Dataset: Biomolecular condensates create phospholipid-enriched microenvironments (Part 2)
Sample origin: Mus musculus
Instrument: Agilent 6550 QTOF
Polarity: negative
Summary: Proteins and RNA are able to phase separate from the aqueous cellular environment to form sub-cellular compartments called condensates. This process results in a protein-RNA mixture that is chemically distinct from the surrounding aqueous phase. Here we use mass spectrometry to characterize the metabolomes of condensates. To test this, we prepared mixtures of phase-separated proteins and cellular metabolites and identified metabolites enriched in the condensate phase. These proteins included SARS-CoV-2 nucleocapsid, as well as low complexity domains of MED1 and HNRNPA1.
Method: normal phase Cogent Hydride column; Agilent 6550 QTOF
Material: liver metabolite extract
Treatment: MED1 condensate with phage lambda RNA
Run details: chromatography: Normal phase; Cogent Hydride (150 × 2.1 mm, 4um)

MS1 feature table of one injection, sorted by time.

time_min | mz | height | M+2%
9.57 | 131.043 | 1.3e4 | -
9.57 | 562.919 | 1.2e4 | -
9.59 | 350.915 | 3.6e4 | -
9.59 | 247.941 | 2.6e4 | -
9.59 | 247.058 | 1.9e4 | -
9.59 | 352.053 | 1.8e4 | -
9.59 | 306.908 | 1.8e4 | -
9.59 | 202.946 | 1.6e4 | -
9.59 | 373.009 | 1.5e4 | -
9.59 | 349.920 | 1.3e4 | -
9.59 | 285.002 | 1.2e4 | -
9.59 | 117.021 | 9.9e3 | -
9.60 | 313.064 | 3.0e4 | -
9.60 | 243.088 | 2.9e4 | -
9.60 | 430.836 | 2.4e4 | -
9.60 | 176.057 | 2.0e4 | -
9.60 | 338.008 | 2.0e4 | -
9.60 | 293.177 | 2.0e4 | -
9.60 | 370.061 | 1.6e4 | -
9.60 | 234.994 | 1.5e4 | -
9.60 | 447.031 | 1.4e4 | -
9.60 | 324.918 | 1.3e4 | -
9.60 | 396.866 | 1.3e4 | -
9.60 | 136.992 | 1.3e4 | -
9.60 | 235.923 | 1.2e4 | -
9.60 | 412.825 | 1.2e4 | -
9.60 | 435.083 | 1.2e4 | -
9.60 | 208.935 | 1.2e4 | -
9.60 | 408.998 | 1.1e4 | -
9.62 | 157.062 | 3.0e4 | -
9.62 | 352.859 | 2.1e4 | -
9.62 | 157.004 | 1.9e4 | -
9.62 | 335.902 | 1.5e4 | -
9.62 | 289.269 | 1.4e4 | -
9.62 | 473.024 | 1.3e4 | -
9.62 | 413.020 | 1.1e4 | -
9.64 | 248.082 | 1.1e4 | -
9.69 | 653.107 | 2.2e4 | -
9.70 | 348.088 | 2.5e4 | -
9.72 | 656.083 | 3.1e4 | -
9.77 | 205.036 | 3.1e4 | -
9.79 | 366.044 | 4.0e4 | -
9.80 | 288.066 | 2.9e4 | -
9.82 | 635.142 | 2.9e4 | -
9.82 | 189.041 | 2.1e4 | -
9.84 | 328.058 | 1.9e4 | -
9.84 | 247.941 | 1.7e4 | -
9.84 | 171.075 | 1.7e4 | -
9.85 | 294.890 | 2.6e4 | -
9.85 | 339.048 | 2.5e4 | -
9.85 | 321.039 | 2.3e4 | -
9.85 | 283.264 | 2.2e4 | -
9.85 | 340.044 | 1.8e4 | -
9.85 | 170.992 | 1.7e4 | -
9.85 | 655.090 | 1.7e4 | -
9.85 | 249.978 | 1.4e4 | -
9.87 | 294.993 | 3.3e4 | -
9.87 | 293.892 | 3.1e4 | -
9.87 | 173.005 | 2.9e4 | -
9.87 | 359.038 | 2.7e4 | -
9.87 | 336.050 | 2.6e4 | -
9.87 | 168.991 | 2.1e4 | -
9.87 | 311.902 | 2.0e4 | -
9.87 | 353.998 | 1.9e4 | -
9.87 | 322.035 | 1.7e4 | -
9.89 | 252.915 | 3.6e4 | -
9.89 | 341.003 | 3.3e4 | -
9.89 | 176.936 | 3.1e4 | -
9.89 | 175.938 | 2.3e4 | -
9.92 | 636.121 | 2.9e4 | -
9.94 | 289.276 | 4.1e4 | -
9.94 | 102.056 | 3.1e4 | -
9.95 | 357.089 | 4.0e4 | -
9.95 | 313.065 | 2.4e4 | -
9.95 | 447.035 | 2.4e4 | -
9.97 | 123.044 | 3.0e4 | -
10.03 | 328.055 | 2.3e4 | -
10.05 | 638.110 | 3.3e4 | -
10.07 | 603.188 | 3.4e4 | -
10.07 | 202.120 | 3.2e4 | -
10.07 | 272.089 | 3.1e4 | -
10.08 | 144.547 | 2.9e4 | -
10.13 | 634.127 | 4.2e4 | -
10.13 | 288.122 | 4.0e4 | -
10.15 | 203.068 | 3.0e4 | -
10.15 | 184.028 | 2.8e4 | -
10.18 | 171.500 | 3.8e4 | -
10.18 | 252.915 | 2.6e4 | -
10.20 | 176.942 | 3.9e4 | -
10.20 | 418.965 | 3.0e4 | -
10.23 | 329.038 | 2.9e4 | -
10.27 | 639.093 | 3.9e4 | -
10.27 | 605.156 | 3.9e4 | -
10.41 | 203.104 | 3.4e4 | -
10.58 | 130.945 | 4.3e4 | -
10.58 | 60.017 | 2.8e4 | -
10.61 | 335.047 | 3.4e4 | -
10.61 | 100.934 | 2.9e4 | -
10.61 | 340.001 | 2.8e4 | -
10.63 | 145.540 | 3.3e4 | -
10.65 | 238.892 | 3.7e4 | -
10.85 | 622.125 | 4.3e4 | -
10.88 | 915.217 | 3.3e4 | -
11.03 | 145.541 | 3.7e4 | -
11.04 | 159.114 | 3.4e4 | -
11.13 | 238.892 | 3.9e4 | -
11.16 | 445.033 | 3.7e4 | -
11.42 | 100.934 | 2.6e4 | -
11.44 | 392.011 | 4.0e4 | -
11.44 | 141.067 | 3.4e4 | -
11.49 | 130.945 | 3.8e4 | -
11.51 | 262.069 | 4.3e4 | -
11.51 | 145.540 | 2.8e4 | -
11.54 | 431.017 | 3.7e4 | -
11.57 | 335.047 | 3.4e4 | -
11.59 | 204.942 | 2.6e4 | -
11.67 | 158.993 | 3.7e4 | -
11.67 | 259.022 | 2.6e4 | -
11.69 | 299.912 | 2.4e4 | -
11.69 | 306.101 | 2.4e4 | -
11.71 | 191.020 | 4.3e4 | -
11.71 | 144.991 | 2.3e4 | -
11.72 | 141.017 | 2.9e4 | -
11.74 | 192.961 | 3.6e4 | -
11.74 | 292.943 | 3.0e4 | -
11.74 | 224.948 | 2.2e4 | -
11.74 | 99.971 | 2.1e4 | -
11.77 | 244.955 | 3.1e4 | -
11.80 | 406.842 | 2.2e4 | -
11.80 | 263.910 | 2.0e4 | -
11.82 | 404.847 | 2.4e4 | -
11.82 | 426.851 | 2.0e4 | -
11.82 | 466.807 | 1.8e4 | -
11.82 | 522.783 | 1.8e4 | -
11.84 | 442.810 | 3.3e4 | -
11.84 | 243.903 | 1.4e4 | -
11.85 | 298.879 | 2.5e4 | -
11.87 | 102.975 | 3.1e4 | -
11.87 | 563.798 | 1.8e4 | -
11.87 | 346.878 | 1.7e4 | -
11.87 | 724.740 | 1.7e4 | -
11.89 | 376.856 | 2.8e4 | -
11.89 | 241.908 | 2.8e4 | -
11.89 | 566.791 | 2.6e4 | -
11.89 | 440.814 | 2.1e4 | -
11.89 | 366.884 | 1.7e4 | -
11.89 | 644.767 | 1.6e4 | -
11.90 | 321.881 | 4.1e4 | -
11.90 | 378.852 | 3.5e4 | -
11.90 | 424.855 | 3.2e4 | -
11.90 | 562.799 | 2.9e4 | -
11.90 | 565.794 | 1.8e4 | -
11.90 | 119.035 | 1.6e4 | -
11.92 | 422.860 | 2.1e4 | -
11.92 | 246.947 | 1.8e4 | -
11.92 | 518.792 | 1.6e4 | -
11.92 | 640.776 | 1.6e4 | -
11.94 | 484.822 | 2.4e4 | -
11.94 | 624.762 | 1.8e4 | -
11.95 | 285.914 | 2.4e4 | -
11.95 | 622.766 | 2.1e4 | -
11.97 | 642.772 | 2.0e4 | -
11.97 | 275.125 | 2.0e4 | -
11.99 | 480.831 | 3.6e4 | -
11.99 | 226.944 | 1.8e4 | -
12.02 | 482.826 | 4.0e4 | -
12.02 | 344.882 | 2.9e4 | -
12.02 | 283.919 | 2.2e4 | -
12.05 | 154.062 | 3.4e4 | -
12.10 | 244.984 | 1.9e4 | -
12.13 | 342.886 | 4.0e4 | -
12.15 | 282.919 | 3.3e4 | -
12.17 | 913.212 | 3.4e4 | -
12.25 | 144.975 | 4.0e4 | -
12.43 | 415.063 | 3.7e4 | -
12.45 | 142.980 | 3.0e4 | -
12.45 | 130.944 | 3.0e4 | -
12.80 | 913.212 | 2.5e4 | -
12.90 | 392.011 | 3.1e4 | -
13.28 | 352.053 | 3.8e4 | -
13.31 | 370.063 | 3.0e4 | -
13.49 | 392.011 | 2.5e4 | -
14.05 | 342.998 | 2.4e4 | -
14.10 | 123.044 | 2.7e4 | -
14.81 | 289.523 | 3.2e4 | -
14.90 | 123.044 | 2.8e4 | -
15.10 | 194.906 | 3.8e4 | -
15.29 | 840.276 | 3.0e4 | -
15.31 | 273.590 | 3.2e4 | -
15.81 | 595.019 | 3.0e4 | -
15.96 | 123.044 | 3.0e4 | -
16.80 | 288.951 | 3.2e4 | -
17.00 | 595.020 | 2.5e4 | -
17.03 | 607.132 | 4.2e4 | -
17.16 | 595.019 | 2.6e4 | -
17.45 | 440.873 | 2.6e4 | -
17.51 | 288.951 | 2.4e4 | -
17.61 | 333.039 | 2.5e4 | -
17.76 | 347.002 | 2.9e4 | -
17.93 | 288.951 | 2.4e4 | -
18.32 | 588.854 | 2.6e4 | -
18.93 | 289.592 | 2.4e4 | -
19.05 | 76.970 | 3.2e4 | -
19.15 | 357.029 | 3.1e4 | -
19.36 | 145.540 | 2.7e4 | -
19.76 | 198.955 | 2.7e4 | -
19.81 | 123.013 | 2.9e4 | -
20.29 | 491.045 | 3.3e4 | -
20.70 | 273.937 | 2.5e4 | -
20.75 | 145.540 | 2.8e4 | -
20.87 | 174.955 | 2.5e4 | -
21.00 | 274.934 | 2.3e4 | -
21.15 | 156.003 | 2.4e4 | -
21.41 | 289.276 | 4.4e4 | -
21.65 | 145.540 | 2.4e4 | -
21.66 | 194.906 | 2.6e4 | -
21.93 | 289.277 | 3.6e4 | -
22.66 | 289.951 | 1.9e4 | -
22.66 | 479.872 | 1.7e4 | -
22.74 | 353.910 | 2.2e4 | -
22.74 | 306.909 | 1.7e4 | -
22.74 | 449.386 | 1.5e4 | -
22.77 | 559.865 | 1.5e4 | -
22.77 | 410.935 | 1.3e4 | -
22.79 | 277.932 | 1.9e4 | -
22.79 | 287.955 | 1.5e4 | -
22.79 | 798.801 | 1.4e4 | -
22.80 | 531.860 | 1.3e4 | -
22.80 | 443.873 | 1.2e4 | -
22.80 | 414.878 | 1.1e4 | -
22.84 | 304.927 | 2.3e4 | -
22.84 | 427.383 | 2.2e4 | -
22.84 | 501.374 | 1.9e4 | -
22.84 | 470.866 | 1.0e4 | -
22.84 | 493.369 | 9.5e3 | -
22.85 | 363.933 | 3.4e4 | -
22.85 | 796.802 | 3.0e4 | -
22.85 | 294.890 | 2.8e4 | -
22.85 | 558.863 | 2.4e4 | -
22.85 | 427.883 | 2.1e4 | -
22.85 | 375.904 | 1.9e4 | -
22.85 | 479.370 | 1.8e4 | -
22.85 | 794.807 | 1.8e4 | -
22.85 | 339.899 | 1.7e4 | -
22.85 | 553.863 | 1.7e4 | -
22.85 | 492.369 | 1.4e4 | -
22.85 | 384.901 | 1.2e4 | -
22.85 | 366.891 | 1.2e4 | -
22.85 | 304.963 | 1.2e4 | -
22.85 | 571.846 | 1.0e4 | -
22.87 | 499.895 | 4.4e4 | -
22.87 | 561.861 | 4.4e4 | -
22.87 | 666.832 | 3.9e4 | -
22.87 | 500.889 | 3.0e4 | -
22.87 | 512.910 | 2.4e4 | -
22.87 | 278.929 | 2.4e4 | -
22.87 | 604.862 | 2.3e4 | -
22.87 | 440.381 | 1.7e4 | -
22.87 | 552.863 | 1.6e4 | -
22.87 | 646.829 | 1.3e4 | -
22.87 | 650.825 | 1.3e4 | -
22.87 | 616.884 | 1.3e4 | -
22.87 | 200.953 | 1.2e4 | -
22.87 | 397.912 | 1.2e4 | -
22.87 | 481.888 | 9.3e3 | -
22.89 | 293.892 | 3.4e4 | -
22.89 | 381.978 | 2.0e4 | -
22.89 | 511.913 | 1.6e4 | -
22.89 | 531.358 | 1.5e4 | -
22.89 | 752.799 | 1.3e4 | -
22.89 | 656.837 | 1.3e4 | -
22.89 | 502.882 | 1.0e4 | -
22.89 | 405.381 | 9.8e3 | -
22.89 | 353.393 | 8.1e3 | -
22.89 | 584.853 | 7.9e3 | -
22.90 | 690.834 | 2.8e4 | -
22.90 | 605.861 | 2.3e4 | -
22.90 | 797.802 | 1.9e4 | -
22.90 | 375.396 | 1.6e4 | -
22.90 | 710.836 | 1.6e4 | -
22.90 | 492.869 | 1.5e4 | -
22.90 | 478.872 | 1.3e4 | -
22.90 | 583.345 | 1.1e4 | -
22.90 | 388.894 | 9.9e3 | -
22.90 | 772.804 | 9.0e3 | -
22.90 | 582.848 | 8.4e3 | -
22.90 | 551.863 | 7.3e3 | -
22.90 | 635.333 | 7.3e3 | -
22.92 | 406.903 | 4.0e4 | -
22.92 | 693.828 | 3.7e4 | 35
22.92 | 665.835 | 3.5e4 | -
22.92 | 376.910 | 2.8e4 | -
22.92 | 275.936 | 2.8e4 | -
22.92 | 188.972 | 2.4e4 | -
22.92 | 606.862 | 2.2e4 | -
22.92 | 569.848 | 1.6e4 | -
22.92 | 518.852 | 1.4e4 | -
22.92 | 575.874 | 1.4e4 | -
22.92 | 679.848 | 1.3e4 | -
22.92 | 809.818 | 1.1e4 | -
22.92 | 300.936 | 9.5e3 | -
22.92 | 560.368 | 8.7e3 | -
22.92 | 457.881 | 8.5e3 | -
22.92 | 470.367 | 8.5e3 | -
22.92 | 658.335 | 8.4e3 | -
22.92 | 568.856 | 8.1e3 | -
22.92 | 199.954 | 8.1e3 | -
22.92 | 681.844 | 8.0e3 | -
22.92 | 643.837 | 8.0e3 | -
22.92 | 156.946 | 7.8e3 | -
22.92 | 581.938 | 7.7e3 | -
22.92 | 584.343 | 7.1e3 | -
22.94 | 453.892 | 3.1e4 | -
22.94 | 560.864 | 2.1e4 | -
22.94 | 769.809 | 1.9e4 | -
22.94 | 709.836 | 1.8e4 | -
22.94 | 395.870 | 1.7e4 | -
22.94 | 419.921 | 1.5e4 | -
22.94 | 291.948 | 1.3e4 | -
22.94 | 428.885 | 1.1e4 | -
22.94 | 480.369 | 1.1e4 | -
22.94 | 709.323 | 1.0e4 | -
22.94 | 242.963 | 1.0e4 | -
22.94 | 689.835 | 9.7e3 | -
22.94 | 511.876 | 9.1e3 | -
22.94 | 873.782 | 8.6e3 | -
22.94 | 760.810 | 8.1e3 | -
22.94 | 634.843 | 7.6e3 | -
22.95 | 647.826 | 3.1e4 | -
22.95 | 366.928 | 2.5e4 | -
22.95 | 306.962 | 2.4e4 | -
22.95 | 392.929 | 1.8e4 | -
22.95 | 605.348 | 1.6e4 | -
22.95 | 557.866 | 1.5e4 | -
22.95 | 426.885 | 1.5e4 | -
22.95 | 426.907 | 1.5e4 | -
22.95 | 668.830 | 1.4e4 | -
22.95 | 468.904 | 1.3e4 | -
22.95 | 324.918 | 1.2e4 | -
22.95 | 404.907 | 1.1e4 | -
22.95 | 585.862 | 1.1e4 | -
22.95 | 155.948 | 1.1e4 | -
22.95 | 502.373 | 1.0e4 | -
22.95 | 784.819 | 9.2e3 | -
22.95 | 448.388 | 8.3e3 | -
22.95 | 980.016 | 7.0e3 | -
22.97 | 648.823 | 3.5e4 | -
22.97 | 361.899 | 3.1e4 | -
22.97 | 248.939 | 3.1e4 | -
22.97 | 487.878 | 2.8e4 | -
22.97 | 563.858 | 2.6e4 | -
22.97 | 528.887 | 2.5e4 | -
22.97 | 527.890 | 2.1e4 | -
22.97 | 770.806 | 2.1e4 | -
22.97 | 576.873 | 2.0e4 | -
22.97 | 437.932 | 1.9e4 | -
22.97 | 570.845 | 1.8e4 | -
22.97 | 425.912 | 1.7e4 | -
22.97 | 708.835 | 1.6e4 | -
22.97 | 542.855 | 1.5e4 | -
22.97 | 410.884 | 1.5e4 | -
22.97 | 434.889 | 1.3e4 | -
22.97 | 592.850 | 1.3e4 | -
22.97 | 663.839 | 1.3e4 | -
22.97 | 814.810 | 1.2e4 | -
22.97 | 596.843 | 1.1e4 | -
22.97 | 480.878 | 1.0e4 | -
22.97 | 648.331 | 8.3e3 | -
22.97 | 532.357 | 8.1e3 | -
22.97 | 354.909 | 8.1e3 | -
22.97 | 377.911 | 8.0e3 | -
22.97 | 436.935 | 6.5e3 | -
22.99 | 378.913 | 4.2e4 | -
22.99 | 455.889 | 2.5e4 | -
22.99 | 378.944 | 2.3e4 | -
22.99 | 285.961 | 2.0e4 | -
22.99 | 409.937 | 2.0e4 | -
22.99 | 428.382 | 1.4e4 | -
22.99 | 751.802 | 1.2e4 | -
22.99 | 607.862 | 1.0e4 | -
22.99 | 673.825 | 9.7e3 | -
22.99 | 545.356 | 8.0e3 | -
22.99 | 317.893 | 6.7e3 | -
22.99 | 274.970 | 6.5e3 | -
23.00 | 601.872 | 3.8e4 | -
23.00 | 795.805 | 3.1e4 | -
23.00 | 285.989 | 3.0e4 | -
23.00 | 407.940 | 2.9e4 | -
23.00 | 438.928 | 2.7e4 | -
23.00 | 466.870 | 2.1e4 | -
23.00 | 407.903 | 1.5e4 | -
23.00 | 680.846 | 1.4e4 | -
23.00 | 418.378 | 1.2e4 | -
23.00 | 96.977 | 1.1e4 | -
23.00 | 661.839 | 1.0e4 | -
23.00 | 388.394 | 9.8e3 | -
23.00 | 635.835 | 9.6e3 | -
23.00 | 717.827 | 9.2e3 | -
23.00 | 799.801 | 8.5e3 | -
23.00 | 711.835 | 8.5e3 | -
